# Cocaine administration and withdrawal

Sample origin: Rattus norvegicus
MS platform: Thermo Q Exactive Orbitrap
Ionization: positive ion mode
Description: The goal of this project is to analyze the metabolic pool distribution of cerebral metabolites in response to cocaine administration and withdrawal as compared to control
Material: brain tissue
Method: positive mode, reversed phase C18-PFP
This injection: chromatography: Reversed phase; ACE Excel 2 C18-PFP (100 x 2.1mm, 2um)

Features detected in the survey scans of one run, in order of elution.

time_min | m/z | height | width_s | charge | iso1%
0.62 | 984.5 | 8.3e4 | 3 | 1 | 44
0.62 | 687.8 | 7.7e4 | 2 | - | -
0.62 | 548.6 | 7.1e4 | 3 | - | -
0.62 | 542.9 | 6.9e4 | 3 | - | -
0.62 | 526.6 | 6.7e4 | 4 | - | -
0.62 | 866.4 | 6.5e4 | 3 | - | -
0.62 | 551.8 | 6.1e4 | 4 | - | -
0.62 | 535.9 | 5.8e4 | 2 | - | -
0.62 | 795.0 | 5.3e4 | 3 | - | -
0.62 | 435.9 | 5.3e4 | 3 | - | -
0.62 | 605.7 | 5.2e4 | 2 | - | -
0.62 | 383.9 | 5.0e4 | 2 | - | -
0.62 | 597.9 | 4.9e4 | 2 | - | -
0.62 | 528.4 | 4.9e4 | 5 | - | -
0.62 | 761.9 | 4.9e4 | 4 | - | -
0.62 | 428.9 | 4.8e4 | 3 | - | -
0.62 | 982.6 | 4.8e4 | 4 | - | -
0.62 | 200.1 | 4.6e4 | 3 | - | -
0.62 | 646.0 | 4.6e4 | 3 | - | -
0.62 | 626.5 | 4.5e4 | 2 | - | -
0.62 | 898.5 | 4.5e4 | 3 | 1 | 74
0.62 | 727.3 | 4.5e4 | 3 | - | -
0.62 | 725.3 | 4.5e4 | 3 | 1 | 57
0.62 | 787.0 | 4.4e4 | 6 | - | -
0.62 | 815.6 | 4.4e4 | 2 | - | -
0.62 | 690.7 | 4.4e4 | 4 | - | -
0.62 | 767.7 | 4.3e4 | 4 | - | -
0.62 | 735.8 | 4.2e4 | 3 | - | -
0.62 | 886.5 | 4.0e4 | 2 | - | -
0.62 | 820.5 | 3.9e4 | 3 | - | -
0.62 | 608.4 | 3.9e4 | 6 | - | -
0.62 | 897.3 | 3.9e4 | 3 | - | -
0.62 | 621.8 | 3.8e4 | 5 | - | -
0.62 | 888.6 | 3.7e4 | 6 | - | -
0.62 | 538.7 | 3.7e4 | 4 | - | -
0.62 | 763.7 | 3.7e4 | 3 | - | -
0.62 | 624.1 | 3.6e4 | 5 | - | -
0.62 | 474.7 | 3.6e4 | 6 | - | -
0.62 | 768.9 | 3.6e4 | 3 | 1 | 59
0.62 | 743.3 | 3.6e4 | 2 | - | -
0.62 | 502.9 | 3.5e4 | 7 | - | -
0.62 | 521.3 | 3.5e4 | 2 | - | -
0.62 | 461.0 | 3.4e4 | 4 | - | -
0.62 | 889.7 | 3.4e4 | 3 | - | -
0.62 | 904.3 | 3.2e4 | 3 | - | -
0.62 | 484.2 | 3.2e4 | 5 | - | -
0.62 | 865.7 | 3.2e4 | 5 | - | -
0.62 | 945.1 | 3.0e4 | 4 | - | -
0.63 | 280.8 | 1.4e5 | 1 | - | -
0.63 | 738.4 | 1.2e5 | 2 | - | -
0.63 | 908.8 | 1.1e5 | 3 | - | -
0.63 | 739.6 | 1.0e5 | 3 | 1 | 46
0.63 | 839.1 | 1.0e5 | 2 | 1 | 74
0.63 | 310.9 | 1.0e5 | 4 | - | -
0.63 | 579.9 | 9.8e4 | 3 | - | -
0.63 | 872.3 | 9.6e4 | 2 | - | -
0.63 | 764.5 | 9.6e4 | 3 | - | -
0.63 | 877.9 | 9.3e4 | 4 | - | -
0.63 | 862.7 | 9.0e4 | 1 | 1 | 43
0.63 | 999.6 | 9.0e4 | 3 | - | -
0.63 | 584.8 | 8.9e4 | 3 | 1 | 47
0.63 | 966.4 | 8.8e4 | 2 | 1 | 56
0.63 | 296.9 | 8.8e4 | 1 | - | -
0.63 | 815.0 | 8.7e4 | 1 | - | -
0.63 | 811.7 | 8.7e4 | 1 | - | -
0.63 | 940.3 | 8.7e4 | 3 | - | -
0.63 | 975.8 | 8.7e4 | 4 | 1 | 37
0.63 | 631.6 | 8.6e4 | 1 | 1 | 55
0.63 | 696.9 | 8.6e4 | 3 | 1 | 54
0.63 | 965.3 | 8.5e4 | 1 | - | -
0.63 | 972.3 | 8.5e4 | 2 | 1 | 65
0.63 | 925.7 | 8.5e4 | 3 | 1 | 65
0.63 | 804.9 | 8.5e4 | 2 | 1 | 65
0.63 | 793.0 | 8.5e4 | 2 | 1 | 43
0.63 | 829.0 | 8.5e4 | 3 | - | -
0.63 | 823.1 | 8.4e4 | 3 | - | -
0.63 | 987.0 | 8.3e4 | 3 | 1 | 46
0.63 | 703.8 | 8.2e4 | 3 | 1 | 68
0.63 | 877.2 | 8.2e4 | 3 | - | -
0.63 | 552.8 | 8.1e4 | 1 | - | -
0.63 | 901.1 | 8.1e4 | 2 | 1 | 52
0.63 | 619.2 | 8.0e4 | 3 | - | -
0.63 | 818.4 | 7.8e4 | 2 | 1 | 42
0.63 | 733.8 | 7.8e4 | 1 | 1 | 70
0.63 | 656.9 | 7.8e4 | 4 | 1 | 41
0.63 | 994.1 | 7.7e4 | 2 | 1 | 82
0.63 | 564.0 | 7.6e4 | 4 | - | -
0.63 | 977.9 | 7.6e4 | 2 | 1 | 66
0.63 | 909.5 | 7.6e4 | 2 | 1 | 45
0.63 | 654.6 | 7.6e4 | 3 | - | -
0.63 | 847.3 | 7.5e4 | 4 | 1 | 80
0.63 | 997.7 | 7.5e4 | 4 | - | -
0.63 | 628.3 | 7.5e4 | 2 | - | -
0.63 | 874.3 | 7.4e4 | 1 | 1 | 81
0.63 | 560.7 | 7.3e4 | 1 | - | -
0.63 | 964.6 | 7.3e4 | 3 | - | -
0.63 | 667.9 | 7.3e4 | 3 | - | -
0.63 | 773.8 | 7.2e4 | 1 | 1 | 44
0.63 | 846.2 | 7.2e4 | 3 | - | -
0.63 | 867.2 | 7.1e4 | 4 | - | -
0.63 | 518.1 | 7.1e4 | 2 | - | -
0.63 | 904.8 | 7.1e4 | 3 | - | -
0.63 | 712.8 | 7.0e4 | 3 | 1 | 70
0.63 | 876.5 | 7.0e4 | 2 | - | -
0.63 | 767.4 | 7.0e4 | 3 | - | -
0.63 | 933.3 | 6.9e4 | 2 | 1 | 93
0.63 | 688.8 | 6.9e4 | 2 | - | -
0.63 | 670.7 | 6.9e4 | 3 | - | -
0.63 | 945.7 | 6.9e4 | 3 | - | -
0.63 | 854.8 | 6.9e4 | 3 | 1 | 72
0.63 | 880.3 | 6.7e4 | 2 | - | -
0.63 | 661.7 | 6.7e4 | 2 | - | -
0.63 | 858.6 | 6.7e4 | 3 | 1 | 56
0.63 | 895.8 | 6.6e4 | 3 | - | -
0.63 | 857.7 | 6.6e4 | 1 | - | -
0.63 | 892.2 | 6.6e4 | 5 | - | -
0.63 | 789.7 | 6.5e4 | 2 | - | -
0.63 | 868.7 | 6.5e4 | 3 | 1 | 78
0.63 | 722.8 | 6.5e4 | 1 | - | -
0.63 | 983.5 | 6.4e4 | 2 | - | -
0.63 | 749.5 | 6.4e4 | 2 | - | -
0.63 | 914.5 | 6.4e4 | 4 | - | -
0.63 | 568.6 | 6.4e4 | 2 | - | -
0.63 | 988.9 | 6.4e4 | 3 | 1 | 53
0.63 | 806.9 | 6.4e4 | 3 | 1 | 55
0.63 | 785.5 | 6.3e4 | 1 | 1 | 59
0.63 | 711.6 | 6.3e4 | 2 | - | -
0.63 | 921.7 | 6.2e4 | 1 | - | -
0.63 | 536.9 | 6.2e4 | 2 | - | -
0.63 | 943.5 | 6.2e4 | 3 | - | -
0.63 | 647.6 | 6.1e4 | 3 | - | -
0.63 | 468.9 | 6.0e4 | 2 | - | -
0.63 | 911.8 | 6.0e4 | 4 | 1 | 71
0.63 | 581.9 | 6.0e4 | 2 | - | -
0.63 | 525.8 | 6.0e4 | 1 | - | -
0.63 | 541.9 | 5.9e4 | 1 | - | -
0.63 | 527.6 | 5.8e4 | 2 | - | -
0.63 | 612.5 | 5.8e4 | 3 | - | -
0.63 | 930.3 | 5.8e4 | 3 | - | -
0.63 | 669.1 | 5.8e4 | 4 | - | -
0.63 | 576.8 | 5.8e4 | 5 | - | -
0.63 | 757.0 | 5.7e4 | 3 | - | -
0.63 | 813.8 | 5.7e4 | 2 | - | -
0.63 | 939.3 | 5.7e4 | 3 | - | -
0.63 | 910.9 | 5.7e4 | 5 | - | -
0.63 | 784.7 | 5.7e4 | 3 | - | -
0.63 | 860.6 | 5.7e4 | 4 | - | -
0.63 | 730.0 | 5.7e4 | 1 | - | -
0.63 | 907.4 | 5.7e4 | 3 | - | -
0.63 | 571.0 | 5.7e4 | 3 | - | -
0.63 | 676.7 | 5.6e4 | 4 | - | -
0.63 | 652.0 | 5.6e4 | 5 | 1 | 62
0.63 | 894.6 | 5.6e4 | 1 | - | -
0.63 | 924.7 | 5.6e4 | 2 | - | -
0.63 | 673.8 | 5.5e4 | 3 | - | -
0.63 | 533.0 | 5.5e4 | 3 | - | -
0.63 | 753.6 | 5.5e4 | 2 | - | -
0.63 | 586.6 | 5.5e4 | 3 | - | -
0.63 | 665.6 | 5.4e4 | 2 | - | -
0.63 | 942.5 | 5.4e4 | 3 | - | -
0.63 | 683.7 | 5.4e4 | 1 | - | -
0.63 | 959.4 | 5.4e4 | 3 | - | -
0.63 | 706.1 | 5.4e4 | 3 | - | -
0.63 | 845.1 | 5.4e4 | 2 | - | -
0.63 | 816.4 | 5.4e4 | 3 | - | -
0.63 | 744.5 | 5.4e4 | 5 | - | -
0.63 | 844.1 | 5.4e4 | 3 | - | -
0.63 | 719.6 | 5.4e4 | 5 | - | -
0.63 | 589.8 | 5.4e4 | 3 | - | -
0.63 | 923.1 | 5.3e4 | 2 | - | -
0.63 | 196.1 | 5.3e4 | 2 | - | -
0.63 | 778.1 | 5.3e4 | 3 | - | -
0.63 | 853.8 | 5.3e4 | 3 | - | -
0.63 | 958.4 | 5.3e4 | 2 | - | -
0.63 | 667.0 | 5.3e4 | 3 | - | -
0.63 | 825.0 | 5.2e4 | 3 | - | -
0.63 | 659.9 | 5.2e4 | 1 | - | -
0.63 | 559.3 | 5.1e4 | 3 | - | -
0.63 | 679.3 | 5.1e4 | 5 | - | -
0.63 | 840.8 | 5.1e4 | 2 | 1 | 81
0.63 | 802.8 | 5.1e4 | 3 | - | -
0.63 | 830.8 | 5.0e4 | 3 | - | -
0.63 | 929.4 | 5.0e4 | 4 | - | -
0.63 | 633.8 | 4.9e4 | 2 | 1 | 66
0.63 | 969.5 | 4.9e4 | 2 | 1 | 96
0.63 | 549.8 | 4.9e4 | 3 | - | -
0.63 | 519.0 | 4.9e4 | 4 | - | -
0.63 | 702.0 | 4.9e4 | 2 | - | -
0.63 | 219.2 | 4.9e4 | 2 | - | -
0.63 | 871.4 | 4.9e4 | 4 | - | -
0.63 | 721.7 | 4.9e4 | 4 | - | -
0.63 | 759.0 | 4.8e4 | 4 | - | -
0.63 | 741.8 | 4.7e4 | 3 | - | -
0.63 | 500.6 | 4.7e4 | 3 | - | -
0.63 | 637.0 | 4.6e4 | 5 | - | -
0.63 | 699.7 | 4.6e4 | 6 | - | -
0.63 | 843.1 | 4.6e4 | 3 | - | -
0.63 | 754.6 | 4.6e4 | 3 | - | -
0.63 | 692.2 | 4.5e4 | 3 | - | -
0.63 | 803.9 | 4.5e4 | 3 | - | -
0.63 | 762.7 | 4.5e4 | 4 | - | -
0.63 | 702.9 | 4.5e4 | 3 | - | -
0.63 | 569.9 | 4.5e4 | 2 | - | -
0.63 | 516.8 | 4.4e4 | 2 | - | -
0.63 | 544.8 | 4.4e4 | 3 | - | -
0.63 | 700.6 | 4.4e4 | 5 | - | -
0.63 | 946.3 | 4.4e4 | 3 | 1 | 92
0.63 | 954.4 | 4.3e4 | 2 | - | -
0.63 | 644.2 | 4.3e4 | 4 | - | -
0.63 | 465.0 | 4.3e4 | 5 | - | -
0.63 | 522.9 | 4.3e4 | 2 | - | -
0.63 | 582.8 | 4.3e4 | 6 | - | -
0.63 | 530.1 | 4.3e4 | 3 | - | -
0.63 | 799.8 | 4.3e4 | 3 | 1 | 71
0.63 | 759.9 | 4.2e4 | 6 | - | -
0.63 | 620.7 | 4.1e4 | 3 | - | -
0.63 | 720.7 | 4.1e4 | 4 | - | -
0.63 | 508.4 | 4.0e4 | 2 | - | -
0.63 | 566.5 | 3.9e4 | 8 | - | -
0.63 | 827.9 | 3.9e4 | 5 | - | -
0.63 | 136.3 | 3.9e4 | 2 | - | -
0.63 | 592.3 | 3.9e4 | 2 | - | -
0.63 | 658.9 | 3.8e4 | 5 | - | -
0.63 | 810.9 | 3.8e4 | 5 | - | -
0.63 | 487.8 | 3.8e4 | 3 | - | -
0.63 | 459.9 | 3.6e4 | 3 | - | -
0.63 | 829.7 | 3.4e4 | 2 | - | -
0.63 | 851.8 | 3.3e4 | 6 | - | -
0.63 | 645.0 | 3.3e4 | 5 | - | -
0.63 | 524.8 | 3.1e4 | 2 | - | -
0.63 | 675.9 | 3.1e4 | 2 | - | -
0.63 | 164.1 | 1.2e5 | 2 | - | -
0.63 | 916.3 | 1.1e5 | 2 | 1 | 39
0.63 | 955.3 | 9.6e4 | 3 | 1 | 62
0.63 | 976.2 | 8.7e4 | 4 | 1 | 37
0.63 | 889.0 | 8.4e4 | 3 | 1 | 83
0.63 | 951.8 | 8.2e4 | 4 | - | -
0.63 | 826.0 | 8.2e4 | 2 | 1 | 47
0.63 | 919.5 | 7.9e4 | 1 | 1 | 84
0.63 | 799.5 | 7.7e4 | 3 | 1 | 39
0.63 | 821.5 | 7.4e4 | 3 | 1 | 46
0.63 | 996.1 | 7.2e4 | 2 | - | -
0.63 | 985.1 | 7.0e4 | 4 | 1 | 88
0.63 | 924.0 | 6.9e4 | 2 | - | -
0.63 | 246.3 | 6.7e4 | 2 | - | -
0.63 | 927.7 | 6.4e4 | 3 | - | -
0.63 | 838.4 | 6.3e4 | 3 | 1 | 65
0.63 | 835.6 | 6.2e4 | 3 | - | -
0.63 | 960.2 | 6.0e4 | 3 | - | -
0.63 | 859.1 | 5.8e4 | 2 | - | -
0.63 | 914.2 | 5.7e4 | 3 | - | -
0.63 | 906.8 | 5.7e4 | 4 | - | -
0.63 | 750.7 | 5.6e4 | 4 | 1 | 70
0.63 | 937.7 | 5.1e4 | 2 | - | -
0.63 | 902.6 | 4.9e4 | 4 | - | -
0.63 | 778.7 | 4.8e4 | 7 | - | -
0.63 | 775.6 | 4.8e4 | 2 | - | -
0.63 | 974.9 | 4.7e4 | 3 | - | -
0.63 | 992.4 | 4.5e4 | 3 | 1 | 85
0.63 | 591.7 | 4.5e4 | 3 | - | -
0.63 | 961.9 | 4.4e4 | 2 | - | -
0.63 | 614.1 | 4.4e4 | 5 | - | -
0.63 | 344.1 | 4.2e4 | 4 | - | -
0.63 | 609.7 | 3.8e4 | 4 | - | -
0.63 | 849.3 | 3.4e4 | 4 | - | -
0.63 | 758.5 | 3.1e4 | 6 | - | -
0.63 | 756.0 | 3.0e4 | 3 | - | -
0.64 | 245.0 | 9.2e4 | 3 | - | -
0.64 | 934.8 | 4.0e4 | 4 | - | -
0.65 | 188.0 | 1.2e5 | 5 | - | -
0.65 | 340.9 | 1.1e5 | 1 | - | -
0.65 | 337.3 | 7.0e4 | 2 | - | -
0.65 | 222.1 | 6.7e4 | 2 | - | -
0.65 | 165.1 | 4.5e4 | 2 | - | -
0.65 | 339.9 | 4.0e4 | 2 | - | -
0.65 | 134.2 | 1.3e5 | 2 | - | -
0.65 | 430.9 | 7.3e4 | 2 | - | -
0.65 | 238.1 | 6.9e4 | 2 | 1 | 27
0.65 | 312.1 | 4.4e4 | 3 | - | -
0.65 | 438.7 | 3.6e4 | 2 | - | -
0.65 | 555.6 | 3.4e4 | 1 | - | -
0.65 | 917.0 | 3.3e4 | 2 | - | -
0.65 | 108.2 | 3.1e4 | 2 | - | -
0.66 | 294.4 | 5.2e4 | 4 | - | -
0.66 | 968.0 | 3.4e4 | 2 | - | -
0.67 | 306.0 | 1.4e5 | 2 | - | -
0.67 | 333.9 | 1.2e5 | 2 | - | -
0.67 | 362.6 | 1.1e5 | 2 | 1 | 15
0.67 | 242.1 | 8.0e4 | 3 | - | -
0.67 | 130.2 | 6.2e4 | 3 | - | -
0.67 | 387.8 | 4.8e4 | 2 | - | -
0.67 | 236.6 | 4.3e4 | 2 | - | -
0.67 | 428.3 | 3.0e4 | 1 | - | -
0.67 | 249.1 | 1.1e5 | 3 | 1 | 21
0.67 | 207.9 | 1.1e5 | 2 | - | -
0.67 | 180.1 | 1.0e5 | 5 | - | -
0.67 | 326.9 | 5.2e4 | 2 | - | -
0.67 | 207.3 | 3.7e4 | 3 | - | -
0.67 | 234.2 | 3.0e4 | 6 | - | -
0.68 | 273.1 | 1.4e5 | 2 | 1 | 18
0.68 | 265.1 | 1.2e5 | 1 | - | -
0.68 | 122.2 | 9.5e4 | 2 | - | -
0.68 | 333.3 | 6.3e4 | 2 | - | -
0.68 | 183.2 | 1.4e5 | 3 | - | -
0.68 | 356.9 | 1.3e5 | 3 | 1 | 20
0.68 | 319.9 | 1.1e5 | 3 | 1 | 23
0.68 | 181.0 | 9.9e4 | 6 | - | -
0.68 | 378.1 | 9.7e4 | 3 | 1 | 24
0.68 | 349.2 | 9.1e4 | 2 | - | -
0.68 | 332.1 | 8.3e4 | 2 | - | -
0.68 | 472.8 | 7.5e4 | 3 | 1 | 29
0.68 | 174.2 | 7.1e4 | 3 | - | -
0.68 | 481.8 | 6.2e4 | 3 | - | -
0.68 | 343.8 | 5.4e4 | 2 | - | -
0.68 | 245.8 | 4.6e4 | 2 | - | -
0.68 | 367.1 | 4.4e4 | 2 | - | -
0.68 | 356.0 | 3.9e4 | 4 | - | -
0.68 | 448.9 | 3.7e4 | 2 | - | -
0.68 | 367.9 | 3.2e4 | 3 | - | -
0.69 | 202.1 | 8.5e4 | 3 | - | -
0.69 | 268.1 | 7.7e4 | 2 | - | -
0.69 | 465.7 | 7.1e4 | 3 | 1 | 25
0.69 | 339.1 | 6.5e4 | 3 | - | -
0.69 | 383.3 | 5.8e4 | 1 | - | -
0.69 | 200.1 | 5.4e4 | 4 | - | -
0.69 | 331.0 | 3.7e4 | 2 | - | -
0.69 | 374.8 | 3.6e4 | 3 | - | -
0.69 | 345.0 | 3.6e4 | 2 | - | -
0.69 | 354.9 | 3.5e4 | 3 | - | -
0.70 | 197.0 | 9.2e4 | 2 | - | -
0.70 | 214.1 | 8.6e4 | 2 | - | -
0.70 | 199.2 | 7.6e4 | 3 | - | -
0.70 | 261.1 | 7.0e4 | 3 | - | -
0.70 | 376.7 | 5.3e4 | 3 | - | -
0.70 | 432.7 | 3.1e4 | 3 | - | -
0.70 | 247.1 | 1.0e5 | 3 | - | -
0.70 | 159.1 | 9.2e4 | 3 | - | -
0.70 | 301.9 | 8.5e4 | 3 | - | -
0.70 | 352.9 | 7.6e4 | 3 | - | -
0.70 | 538.7 | 7.3e4 | 3 | - | -
0.70 | 131.1 | 5.8e4 | 3 | - | -
0.70 | 368.9 | 4.4e4 | 2 | - | -
0.70 | 454.9 | 3.0e4 | 3 | - | -
0.70 | 101.2 | 3.0e4 | 2 | - | -
0.71 | 304.2 | 9.7e4 | 2 | - | -
0.71 | 529.7 | 7.5e4 | 2 | - | -
0.71 | 255.0 | 6.7e4 | 2 | - | -
0.71 | 262.1 | 6.5e4 | 2 | - | -
0.71 | 490.0 | 5.5e4 | 2 | - | -
0.71 | 522.9 | 4.5e4 | 3 | 1 | 50
0.71 | 880.1 | 3.1e4 | 3 | - | -
0.71 | 422.9 | 3.1e4 | 3 | - | -
0.71 | 774.6 | 3.0e4 | 1 | - | -
0.71 | 500.6 | 3.0e4 | 3 | - | -
0.72 | 154.1 | 1.1e5 | 2 | - | -
0.72 | 195.0 | 9.7e4 | 4 | - | -
0.72 | 342.8 | 9.6e4 | 4 | - | -
0.72 | 782.1 | 9.4e4 | 3 | - | -
0.72 | 182.2 | 8.9e4 | 2 | - | -
0.72 | 684.0 | 8.6e4 | 2 | - | -
0.72 | 403.0 | 5.5e4 | 2 | - | -
0.72 | 522.5 | 4.6e4 | 2 | - | -
0.72 | 698.1 | 4.4e4 | 2 | - | -
0.72 | 432.0 | 4.4e4 | 3 | - | -
0.72 | 665.8 | 4.2e4 | 1 | - | -
0.72 | 434.8 | 4.2e4 | 2 | - | -
0.72 | 155.1 | 3.3e4 | 3 | - | -
0.72 | 404.1 | 3.2e4 | 3 | - | -
0.72 | 325.0 | 1.4e5 | 2 | 1 | 15
0.72 | 446.0 | 1.3e5 | 2 | 1 | 25
0.72 | 196.0 | 1.2e5 | 2 | - | -
0.72 | 701.1 | 1.1e5 | 2 | - | -
0.72 | 666.8 | 9.4e4 | 2 | 1 | 24
0.72 | 783.8 | 8.3e4 | 2 | 1 | 41
0.72 | 699.0 | 6.2e4 | 3 | - | -
0.72 | 787.2 | 5.7e4 | 3 | - | -
0.72 | 797.0 | 3.2e4 | 3 | - | -
0.72 | 547.0 | 3.0e4 | 2 | - | -
0.73 | 374.2 | 8.9e4 | 2 | - | -
0.73 | 272.3 | 6.7e4 | 3 | - | -
0.73 | 787.7 | 5.9e4 | 2 | 1 | 26
0.73 | 957.0 | 3.8e4 | 1 | - | -
0.73 | 342.2 | 3.5e4 | 5 | - | -
0.73 | 503.8 | 9.6e4 | 2 | - | -
0.73 | 572.3 | 6.6e4 | 1 | 1 | 22
0.73 | 715.9 | 5.6e4 | 4 | - | -
0.73 | 303.0 | 4.3e4 | 2 | - | -
0.73 | 417.0 | 3.4e4 | 5 | 1 | 46
0.74 | 799.4 | 5.9e4 | 2 | - | -
0.74 | 295.9 | 3.2e4 | 3 | - | -
0.75 | 457.3 | 8.7e4 | 2 | - | -
0.76 | 126.0 | 9.1e4 | 3 | - | -
0.76 | 620.0 | 8.7e4 | 2 | - | -
0.76 | 239.2 | 6.6e4 | 3 | - | -
0.76 | 846.8 | 5.8e4 | 2 | 1 | 68
0.76 | 863.8 | 5.7e4 | 2 | 1 | 45
0.76 | 329.1 | 4.9e4 | 2 | - | -
0.76 | 218.2 | 4.1e4 | 4 | - | -
0.76 | 156.1 | 3.5e4 | 5 | - | -
0.76 | 161.2 | 5.6e4 | 2 | - | -
